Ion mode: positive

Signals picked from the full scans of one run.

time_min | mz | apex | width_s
4.95 | 102.511 | 9.1e0 | 9
4.95 | 102.016 | 4.1e0 | 20
4.97 | 119.965 | 1.2e1 | 15
4.98 | 112.962 | 1.6e1 | 23
5.00 | 313.928 | 8.1e0 | 18
5.00 | 116.974 | 6.8e0 | 9
5.02 | 391.305 | 1.1e1 | 12
5.03 | 224.000 | 9.5e0 | 7
5.03 | 103.968 | 8.8e0 | 10
5.05 | 189.940 | 1.1e1 | 4
5.05 | 381.858 | 5.1e0 | 9
5.07 | 211.437 | 9.1e0 | 6
5.08 | 108.967 | 1.3e1 | 6
5.08 | 161.974 | 1.2e1 | 9
5.08 | 102.968 | 8.1e0 | 6
5.10 | 109.976 | 1.3e1 | 10
5.10 | 439.803 | 6.1e0 | 9
5.10 | 109.107 | 5.1e0 | 7
5.12 | 116.981 | 1.4e1 | 13
5.12 | 124.969 | 1.3e1 | 15
5.12 | 265.911 | 7.1e0 | 8
5.12 | 133.942 | 6.4e0 | 10
5.14 | 102.515 | 1.1e1 | 8
5.14 | 243.908 | 8.1e0 | 7
5.15 | 129.061 | 1.6e1 | 3
5.15 | 184.941 | 1.6e1 | 15
5.15 | 153.136 | 8.1e0 | 7
5.15 | 223.079 | 6.4e0 | 8
5.17 | 301.046 | 1.2e1 | 4
5.22 | 185.932 | 1.2e1 | 9
5.22 | 118.968 | 1.1e1 | 16
5.22 | 119.962 | 1.1e1 | 8
5.22 | 102.018 | 6.6e0 | 6
5.24 | 108.968 | 1.7e1 | 14
5.24 | 144.977 | 1.0e1 | 8
5.24 | 110.988 | 8.7e0 | 9
5.25 | 128.037 | 7.1e0 | 5
5.27 | 118.968 | 1.1e1 | 16
5.27 | 146.964 | 7.1e0 | 19
5.27 | 144.968 | 7.0e0 | 10
5.27 | 111.523 | 4.1e0 | 10
5.27 | 382.875 | 3.0e0 | 9
5.27 | 190.941 | 3.0e0 | 7
5.29 | 158.010 | 1.6e1 | 9
5.31 | 211.441 | 1.6e1 | 9
5.31 | 116.975 | 1.4e1 | 12
5.32 | 112.967 | 1.6e1 | 27
5.32 | 224.000 | 6.2e0 | 9
5.32 | 171.155 | 5.2e0 | 8
5.34 | 300.877 | 1.6e1 | 11
5.34 | 153.135 | 1.0e1 | 7
5.36 | 266.904 | 9.1e0 | 8
5.36 | 442.804 | 6.1e0 | 6
5.36 | 133.937 | 5.1e0 | 20
5.36 | 262.889 | 4.4e0 | 8
5.37 | 181.934 | 1.5e1 | 4
5.37 | 184.932 | 1.4e1 | 8
5.37 | 159.979 | 9.1e0 | 8
5.41 | 110.981 | 1.0e1 | 10
5.41 | 155.012 | 9.1e0 | 7
5.41 | 109.520 | 8.1e0 | 9
5.42 | 118.971 | 1.4e1 | 8
5.42 | 116.980 | 1.1e1 | 8
5.42 | 391.312 | 1.0e1 | 12
5.42 | 128.038 | 7.1e0 | 8
5.44 | 159.972 | 1.0e1 | 17
5.44 | 196.005 | 5.1e0 | 9
5.46 | 183.933 | 1.0e1 | 8
5.46 | 208.949 | 6.1e0 | 6
5.46 | 146.069 | 5.1e0 | 14
5.48 | 297.095 | 1.1e1 | 11
5.48 | 149.032 | 9.1e0 | 13
5.49 | 224.004 | 1.1e1 | 10
5.49 | 298.872 | 1.1e1 | 9
5.51 | 313.923 | 7.1e0 | 4
5.51 | 386.865 | 4.1e0 | 8
5.51 | 100.229 | 3.0e0 | 11
5.53 | 185.930 | 1.5e1 | 11
5.53 | 184.936 | 1.3e1 | 13
5.53 | 155.980 | 1.2e1 | 7
5.53 | 153.137 | 9.1e0 | 6
5.54 | 112.963 | 1.6e1 | 14
5.56 | 108.973 | 1.4e1 | 6
5.56 | 100.961 | 1.2e1 | 7
5.58 | 153.972 | 1.4e1 | 8
5.58 | 304.869 | 9.1e0 | 6
5.58 | 265.884 | 6.5e0 | 6
5.59 | 301.877 | 1.0e1 | 18
5.63 | 144.971 | 1.0e1 | 8
5.65 | 223.079 | 8.1e0 | 10
5.65 | 236.954 | 8.1e0 | 12
5.65 | 388.943 | 4.4e0 | 7
5.66 | 100.198 | 3.0e0 | 10
5.71 | 128.037 | 9.1e0 | 6
5.73 | 103.971 | 1.4e1 | 7
5.73 | 300.880 | 1.1e1 | 11
5.73 | 383.855 | 5.6e0 | 8
5.75 | 119.968 | 1.7e1 | 11
5.75 | 207.174 | 5.1e0 | 9
5.76 | 182.970 | 1.6e1 | 12
5.76 | 149.947 | 1.1e1 | 10
5.78 | 184.934 | 1.2e1 | 10
5.78 | 171.158 | 7.1e0 | 8
5.78 | 177.067 | 4.1e0 | 13
5.78 | 188.437 | 3.0e0 | 13
5.80 | 112.024 | 1.4e1 | 8
5.82 | 155.017 | 6.1e0 | 18
5.83 | 391.311 | 1.3e1 | 6
5.83 | 183.937 | 1.3e1 | 16
5.83 | 133.934 | 4.1e0 | 9
5.85 | 108.524 | 1.0e1 | 5
5.85 | 153.136 | 9.1e0 | 6
5.85 | 155.978 | 8.1e0 | 14
5.85 | 179.081 | 5.1e0 | 14
5.87 | 185.994 | 1.2e1 | 11
5.90 | 102.515 | 1.5e1 | 13
5.90 | 243.897 | 9.1e0 | 6
5.92 | 159.973 | 8.1e0 | 16
5.92 | 128.041 | 6.4e0 | 30
5.92 | 392.315 | 6.1e0 | 8
5.93 | 193.169 | 1.5e1 | 4
5.95 | 185.934 | 1.4e1 | 7
5.97 | 102.512 | 1.6e1 | 14
5.97 | 184.936 | 1.5e1 | 11
5.99 | 158.015 | 1.4e1 | 35
5.99 | 112.961 | 1.3e1 | 13
5.99 | 179.084 | 6.1e0 | 12
5.99 | 114.077 | 4.1e0 | 6
6.04 | 300.871 | 1.2e1 | 9
6.09 | 547.261 | 1.4e1 | 6
6.09 | 211.444 | 6.1e0 | 11
6.10 | 100.964 | 1.8e1 | 20
6.10 | 119.963 | 1.3e1 | 15
6.10 | 108.523 | 9.1e0 | 35
6.12 | 183.934 | 1.4e1 | 37
6.12 | 116.977 | 1.4e1 | 6
6.12 | 111.526 | 1.3e1 | 12
6.12 | 118.968 | 1.1e1 | 17
6.12 | 250.875 | 1.0e1 | 6
6.12 | 339.842 | 5.1e0 | 8
6.14 | 181.935 | 1.3e1 | 30
6.14 | 245.890 | 8.1e0 | 4
6.17 | 160.961 | 6.1e0 | 11
6.17 | 149.037 | 6.1e0 | 6
6.19 | 297.882 | 6.1e0 | 7
6.21 | 236.954 | 8.1e0 | 15
6.22 | 147.962 | 1.6e1 | 5
6.22 | 106.907 | 4.1e0 | 9
6.24 | 185.940 | 1.6e1 | 22
6.24 | 112.960 | 1.5e1 | 6
6.26 | 189.939 | 1.0e1 | 7
6.27 | 185.998 | 1.4e1 | 14
6.27 | 100.406 | 4.5e0 | 7
6.27 | 171.160 | 4.1e0 | 8
6.29 | 184.934 | 1.5e1 | 22
6.29 | 133.942 | 8.2e0 | 8
6.29 | 144.968 | 7.0e0 | 7
6.31 | 103.972 | 9.1e0 | 12
6.33 | 124.966 | 1.6e1 | 17
6.33 | 297.100 | 1.4e1 | 9
6.33 | 300.872 | 1.2e1 | 12
6.33 | 327.820 | 4.1e0 | 7
6.34 | 313.924 | 1.2e1 | 21
6.34 | 109.519 | 6.1e0 | 18
6.36 | 110.984 | 1.0e1 | 12
6.36 | 159.977 | 9.1e0 | 13
6.36 | 155.011 | 9.1e0 | 11
6.36 | 153.139 | 5.1e0 | 8
6.38 | 281.071 | 1.0e1 | 10
6.38 | 266.902 | 7.1e0 | 8
6.39 | 179.000 | 1.6e1 | 19
6.43 | 245.896 | 1.1e1 | 8
6.44 | 116.977 | 9.1e0 | 10
6.46 | 241.890 | 9.1e0 | 8
6.46 | 299.872 | 5.1e0 | 7
6.48 | 109.974 | 1.0e1 | 9
6.50 | 174.966 | 6.1e0 | 15
6.53 | 158.013 | 1.3e1 | 12
6.53 | 243.900 | 1.1e1 | 8
6.56 | 391.301 | 1.2e1 | 32
6.56 | 111.525 | 6.6e0 | 7
6.58 | 252.870 | 9.1e0 | 6
6.58 | 102.017 | 6.1e0 | 6
6.58 | 161.977 | 5.1e0 | 9
6.60 | 300.884 | 1.0e1 | 8
6.60 | 159.974 | 1.0e1 | 10
6.60 | 179.084 | 8.1e0 | 15
6.60 | 195.923 | 6.6e0 | 10
6.61 | 124.970 | 1.5e1 | 9
6.61 | 116.979 | 1.5e1 | 5
6.61 | 171.155 | 8.1e0 | 7
6.61 | 100.054 | 5.2e0 | 6
6.63 | 153.969 | 1.4e1 | 14
6.67 | 100.964 | 1.7e1 | 6
6.67 | 245.897 | 8.1e0 | 11
6.68 | 397.066 | 1.5e1 | 6
6.68 | 114.960 | 1.3e1 | 16
6.72 | 102.516 | 1.0e1 | 17
6.73 | 106.912 | 4.1e0 | 10
6.75 | 185.997 | 1.2e1 | 20
6.75 | 103.968 | 7.1e0 | 7
6.77 | 114.982 | 1.2e1 | 12
6.77 | 330.840 | 5.1e0 | 11
6.78 | 223.084 | 7.1e0 | 12
6.80 | 241.897 | 9.1e0 | 13
6.80 | 128.045 | 8.2e0 | 9
6.80 | 188.988 | 7.1e0 | 12
6.82 | 124.964 | 1.3e1 | 14
6.82 | 110.960 | 6.5e0 | 8
6.84 | 108.522 | 1.2e1 | 34
6.87 | 111.978 | 6.1e0 | 8
6.89 | 245.903 | 8.1e0 | 11
6.89 | 174.967 | 6.1e0 | 10
6.90 | 149.942 | 1.4e1 | 7
6.90 | 102.973 | 8.4e0 | 15
6.90 | 257.869 | 6.1e0 | 9
6.92 | 165.990 | 5.1e0 | 6
6.92 | 448.781 | 3.0e0 | 9
6.94 | 142.992 | 1.4e1 | 8
6.94 | 293.901 | 9.1e0 | 9
6.94 | 144.971 | 7.1e0 | 4
6.95 | 189.937 | 1.1e1 | 6
6.95 | 287.866 | 7.1e0 | 10
6.97 | 243.900 | 1.3e1 | 14
6.97 | 147.938 | 8.9e0 | 11
6.97 | 250.876 | 8.1e0 | 20
6.97 | 103.971 | 6.8e0 | 11
6.99 | 149.948 | 1.5e1 | 4
6.99 | 153.136 | 8.4e0 | 13
7.02 | 236.951 | 8.1e0 | 11
7.02 | 329.837 | 7.1e0 | 8
7.02 | 109.520 | 5.1e0 | 9
7.04 | 281.066 | 1.5e1 | 6
7.04 | 128.039 | 7.1e0 | 5
7.06 | 110.986 | 9.1e0 | 14
7.06 | 259.859 | 8.1e0 | 10
7.07 | 188.440 | 5.1e0 | 12
7.09 | 179.001 | 1.6e1 | 30
7.09 | 133.940 | 6.1e0 | 14
7.11 | 185.999 | 1.1e1 | 8
7.11 | 171.154 | 7.1e0 | 9
7.12 | 298.878 | 1.3e1 | 9
7.12 | 391.309 | 9.7e0 | 9
7.12 | 135.940 | 6.1e0 | 7
7.12 | 195.927 | 5.1e0 | 11
7.12 | 333.839 | 4.1e0 | 13
7.14 | 267.921 | 1.0e1 | 7
7.18 | 108.520 | 1.3e1 | 13
7.18 | 110.981 | 1.2e1 | 9
7.19 | 183.932 | 9.1e0 | 4
7.19 | 102.018 | 8.8e0 | 3
7.19 | 156.975 | 8.4e0 | 10
7.19 | 101.073 | 7.1e0 | 16
7.21 | 171.159 | 8.1e0 | 9
7.21 | 253.870 | 4.7e0 | 7
7.23 | 119.969 | 1.1e1 | 9
7.23 | 155.013 | 7.8e0 | 6
7.24 | 100.435 | 7.1e0 | 14
7.24 | 146.963 | 6.1e0 | 9
7.26 | 128.040 | 7.1e0 | 7
7.28 | 108.523 | 1.3e1 | 12
7.28 | 158.012 | 1.2e1 | 26
7.28 | 112.525 | 1.1e1 | 6
7.30 | 255.875 | 4.1e0 | 9
7.31 | 111.979 | 6.3e0 | 7
7.33 | 117.940 | 1.3e1 | 19
7.33 | 223.073 | 8.1e0 | 9
7.33 | 101.073 | 7.1e0 | 16
7.35 | 100.929 | 5.1e0 | 10
7.36 | 171.164 | 6.1e0 | 10
7.38 | 133.940 | 7.1e0 | 5
7.38 | 153.137 | 5.1e0 | 16
7.41 | 124.969 | 1.4e1 | 13
7.41 | 260.905 | 1.0e1 | 9
7.41 | 103.970 | 9.1e0 | 16
7.41 | 183.972 | 8.1e0 | 12
7.41 | 326.871 | 5.1e0 | 8
7.43 | 267.912 | 1.6e1 | 11
7.43 | 241.900 | 1.3e1 | 11
7.47 | 110.981 | 7.7e0 | 6
7.47 | 176.960 | 5.1e0 | 16
7.48 | 143.000 | 1.8e1 | 7
7.48 | 224.001 | 9.1e0 | 12
7.48 | 161.980 | 6.1e0 | 7
7.50 | 186.938 | 1.4e1 | 9
7.52 | 128.041 | 7.1e0 | 5
7.52 | 111.528 | 5.8e0 | 7
7.52 | 101.101 | 5.1e0 | 6
7.53 | 126.972 | 1.0e1 | 26
7.53 | 171.153 | 9.1e0 | 10
7.53 | 103.966 | 8.0e0 | 10
7.55 | 291.902 | 1.2e1 | 11
7.57 | 158.011 | 1.4e1 | 5
7.57 | 106.912 | 6.1e0 | 10
7.58 | 149.034 | 6.5e0 | 6
7.60 | 181.942 | 1.4e1 | 6
7.62 | 102.516 | 1.2e1 | 27
7.62 | 103.970 | 1.0e1 | 11
7.62 | 110.986 | 6.1e0 | 6
7.62 | 410.824 | 4.1e0 | 6
7.64 | 245.898 | 1.2e1 | 7
7.64 | 102.016 | 6.1e0 | 13
7.65 | 158.015 | 1.0e1 | 10
7.67 | 250.875 | 1.1e1 | 11
7.67 | 256.870 | 7.1e0 | 6
7.69 | 119.964 | 1.3e1 | 16
7.70 | 159.978 | 1.1e1 | 12
7.70 | 161.977 | 8.1e0 | 9
7.72 | 211.442 | 5.1e0 | 8
7.72 | 121.966 | 4.1e0 | 5
7.72 | 100.336 | 3.0e0 | 4
7.74 | 298.873 | 9.7e0 | 9
7.75 | 241.898 | 1.2e1 | 9
7.75 | 116.983 | 1.1e1 | 8
7.77 | 333.837 | 4.7e0 | 16
7.79 | 113.022 | 5.1e0 | 9
7.79 | 439.794 | 4.1e0 | 11
7.81 | 243.898 | 1.7e1 | 7
7.81 | 211.446 | 6.3e0 | 7
7.82 | 299.883 | 9.1e0 | 10
7.82 | 244.903 | 6.1e0 | 7
7.82 | 443.790 | 4.1e0 | 5
7.84 | 158.010 | 1.2e1 | 5
7.84 | 183.936 | 1.2e1 | 11
7.84 | 110.981 | 1.0e1 | 8
7.84 | 102.015 | 7.1e0 | 4
7.86 | 281.066 | 1.3e1 | 10
7.86 | 106.916 | 6.1e0 | 5
7.87 | 111.525 | 1.0e1 | 8
7.87 | 202.437 | 6.1e0 | 4
7.89 | 111.978 | 5.9e0 | 14
7.91 | 303.898 | 1.1e1 | 6
7.91 | 293.895 | 8.1e0 | 6
7.91 | 155.011 | 8.1e0 | 17
7.92 | 149.944 | 1.7e1 | 16
7.92 | 128.043 | 9.1e0 | 21
7.94 | 295.908 | 8.1e0 | 10
7.94 | 101.111 | 5.9e0 | 8
7.94 | 100.274 | 5.1e0 | 5
7.96 | 159.977 | 1.2e1 | 5
7.96 | 111.528 | 9.4e0 | 17
7.98 | 267.915 | 1.1e1 | 17
7.98 | 153.139 | 8.1e0 | 4
7.98 | 284.933 | 7.4e0 | 8
7.99 | 297.101 | 1.5e1 | 10
7.99 | 155.980 | 1.2e1 | 15
7.99 | 301.878 | 1.2e1 | 6
7.99 | 118.968 | 9.7e0 | 7
8.01 | 103.972 | 8.1e0 | 12
8.01 | 298.871 | 6.1e0 | 6
8.03 | 110.985 | 7.7e0 | 24
8.03 | 128.039 | 4.1e0 | 14
8.04 | 149.031 | 8.1e0 | 10
8.06 | 124.969 | 1.5e1 | 11
8.06 | 259.874 | 1.0e1 | 10
8.08 | 102.513 | 1.4e1 | 5
8.08 | 109.518 | 8.1e0 | 6
8.09 | 189.941 | 1.5e1 | 13
8.09 | 257.867 | 8.1e0 | 10
8.09 | 297.883 | 5.1e0 | 9
8.09 | 128.039 | 4.1e0 | 14
8.11 | 245.900 | 1.1e1 | 8
8.11 | 171.162 | 9.1e0 | 11
8.11 | 285.925 | 4.1e0 | 8
8.13 | 293.899 | 1.0e1 | 8
8.13 | 106.912 | 6.1e0 | 10
8.13 | 242.894 | 4.1e0 | 17
8.15 | 119.965 | 1.5e1 | 18
8.15 | 165.995 | 7.1e0 | 8
8.15 | 298.109 | 6.1e0 | 15
8.16 | 121.966 | 7.1e0 | 12
8.20 | 153.139 | 1.0e1 | 6
8.20 | 102.015 | 6.1e0 | 13
8.21 | 176.967 | 5.1e0 | 12
8.23 | 124.965 | 1.4e1 | 27
8.23 | 100.422 | 8.1e0 | 8
8.25 | 161.979 | 7.1e0 | 4
8.26 | 126.977 | 1.2e1 | 9
8.26 | 304.874 | 1.1e1 | 7
8.30 | 159.973 | 1.1e1 | 7
8.30 | 224.003 | 6.1e0 | 5
8.32 | 158.015 | 1.5e1 | 12
8.33 | 108.521 | 1.2e1 | 23
8.33 | 149.939 | 1.1e1 | 17
8.33 | 281.058 | 6.1e0 | 9
8.35 | 158.009 | 1.3e1 | 8
8.35 | 252.871 | 1.0e1 | 8
8.35 | 102.969 | 8.1e0 | 16
8.35 | 101.107 | 5.7e0 | 11
8.37 | 118.969 | 1.0e1 | 10
8.37 | 155.982 | 9.1e0 | 6
8.38 | 111.976 | 1.0e1 | 6
8.38 | 106.523 | 5.2e0 | 9
8.40 | 228.213 | 1.7e1 | 8
8.40 | 179.079 | 7.1e0 | 12
8.40 | 244.903 | 7.1e0 | 10
8.40 | 257.865 | 6.1e0 | 7
8.42 | 159.979 | 1.6e1 | 5
8.42 | 146.962 | 7.1e0 | 13
8.42 | 972.437 | 3.0e0 | 8
